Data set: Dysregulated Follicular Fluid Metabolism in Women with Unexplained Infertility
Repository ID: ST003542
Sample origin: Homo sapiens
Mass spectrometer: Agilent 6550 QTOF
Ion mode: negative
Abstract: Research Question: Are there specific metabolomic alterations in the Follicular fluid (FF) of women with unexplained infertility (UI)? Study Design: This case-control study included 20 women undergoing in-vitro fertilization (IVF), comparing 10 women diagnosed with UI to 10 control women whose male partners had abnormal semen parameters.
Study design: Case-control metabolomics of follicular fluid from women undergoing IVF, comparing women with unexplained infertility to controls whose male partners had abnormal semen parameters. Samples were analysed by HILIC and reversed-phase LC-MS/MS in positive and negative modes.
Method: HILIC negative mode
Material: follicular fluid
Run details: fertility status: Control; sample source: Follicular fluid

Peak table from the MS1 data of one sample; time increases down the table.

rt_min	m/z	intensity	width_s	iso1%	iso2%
0.24	755.0041	8.2e2	30	-	-
0.25	643.0028	8.7e2	24	-	-
0.25	171.8272	6.8e2	10	-	-
0.27	528.9977	7.7e2	22	-	-
0.35	168.8315	9.5e2	37	-	-
0.35	665.0044	8.0e2	43	-	-
0.35	685.0010	7.2e2	22	-	-
0.35	432.9876	6.3e2	11	-	-
0.35	534.9996	5.8e2	13	-	-
0.36	557.0011	8.2e2	53	-	-
0.36	645.0012	7.7e2	6	-	-
0.36	466.2993	7.3e2	28	-	-
0.36	860.0297	6.6e2	13	-	-
0.36	368.2391	6.0e2	13	-	-
0.38	580.9955	8.2e2	45	-	-
0.38	787.0065	8.2e2	28	-	-
0.38	422.1494	6.7e2	17	-	-
0.40	709.0148	9.0e2	10	-	-
0.40	372.0330	7.9e2	14	-	-
0.40	428.1185	7.1e2	28	-	-
0.40	511.0013	6.8e2	5	-	-
0.40	872.0188	6.4e2	21	-	-
0.40	490.9908	5.9e2	11	-	-
0.41	199.0001	1.0e3	30	-	-
0.41	731.0043	9.7e2	13	-	-
0.41	999.0222	8.5e2	16	-	-
0.41	560.9959	8.0e2	15	-	-
0.41	639.0074	7.6e2	13	-	-
0.41	343.0686	7.2e2	14	-	-
0.41	350.9829	7.2e2	12	-	-
0.41	545.0016	6.8e2	6	-	-
0.41	806.0132	5.5e2	11	-	-
0.43	795.0083	9.2e2	51	-	-
0.43	817.0014	8.3e2	16	-	-
0.43	577.0001	8.0e2	23	-	-
0.43	604.9985	7.8e2	16	-	-
0.43	401.1216	7.4e2	10	-	-
0.43	776.0104	6.5e2	18	-	-
0.43	902.0307	6.4e2	16	-	-
0.45	841.0076	8.8e2	14	-	-
0.45	723.0034	8.4e2	22	-	-
0.45	282.0350	7.8e2	23	-	-
0.45	629.5464	7.0e2	26	-	-
0.45	472.9959	7.0e2	14	-	-
0.45	892.0199	6.1e2	13	-	-
0.49	811.0154	9.2e2	29	-	-
0.49	687.0038	8.5e2	55	-	-
0.49	723.0214	8.1e2	14	-	-
0.49	582.9962	7.6e2	15	-	-
0.49	546.9926	7.4e2	17	-	-
0.49	466.9999	7.1e2	14	-	-
0.49	282.7717	6.9e2	27	-	-
0.55	371.1040	1.4e3	32	-	-
0.55	771.0004	8.9e2	12	-	-
0.55	888.0287	7.6e2	12	-	-
0.55	485.2709	7.1e2	22	-	-
0.55	372.1028	6.5e2	24	-	-
0.59	719.0093	8.7e2	47	-	-
0.59	971.0369	8.3e2	19	-	-
0.59	737.0180	7.8e2	13	-	-
0.59	782.0190	6.5e2	10	-	-
0.59	950.0249	6.2e2	23	-	-
0.61	327.1781	1.9e3	18	-	-
0.61	137.0223	9.8e2	48	-	-
0.61	452.9906	9.1e2	32	-	-
0.61	304.0557	7.8e2	25	-	-
0.61	480.9909	7.5e2	23	-	-
0.61	631.0099	7.3e2	25	-	-
0.61	876.0226	7.0e2	34	-	-
0.61	573.0031	6.9e2	13	-	-
0.61	910.0279	6.1e2	16	-	-
0.63	220.0591	9.1e2	16	-	-
0.63	765.0077	8.2e2	32	-	-
0.63	925.0113	8.1e2	28	-	-
0.63	912.0267	8.0e2	10	-	-
0.63	307.0422	7.8e2	12	-	-
0.63	627.0013	6.6e2	10	-	-
0.63	700.8975	6.4e2	33	-	-
0.64	373.0960	1.0e3	19	-	-
0.64	893.0228	1.0e3	32	-	-
0.64	817.0126	9.0e2	21	-	-
0.64	709.0044	8.7e2	25	-	-
0.64	671.0073	8.5e2	24	-	-
0.64	603.0001	8.3e2	25	-	-
0.64	585.0000	6.3e2	10	-	-
0.64	898.0269	6.2e2	10	-	-
0.66	172.8266	9.8e2	15	-	-
0.66	809.0053	7.8e2	30	-	-
0.66	129.0102	7.5e2	17	-	-
0.66	589.0057	7.5e2	30	-	-
0.66	115.9171	7.2e2	18	-	-
0.66	135.8912	7.0e2	11	-	-
0.66	952.0279	6.6e2	10	-	-
0.73	290.0572	1.1e3	13	-	-
0.73	295.1717	9.5e2	35	-	-
0.73	793.0125	8.4e2	37	-	-
0.73	655.0050	8.2e2	34	-	-
0.73	544.9990	7.5e2	22	-	-
0.73	502.9959	7.4e2	18	-	-
0.77	642.9975	7.2e2	14	-	-
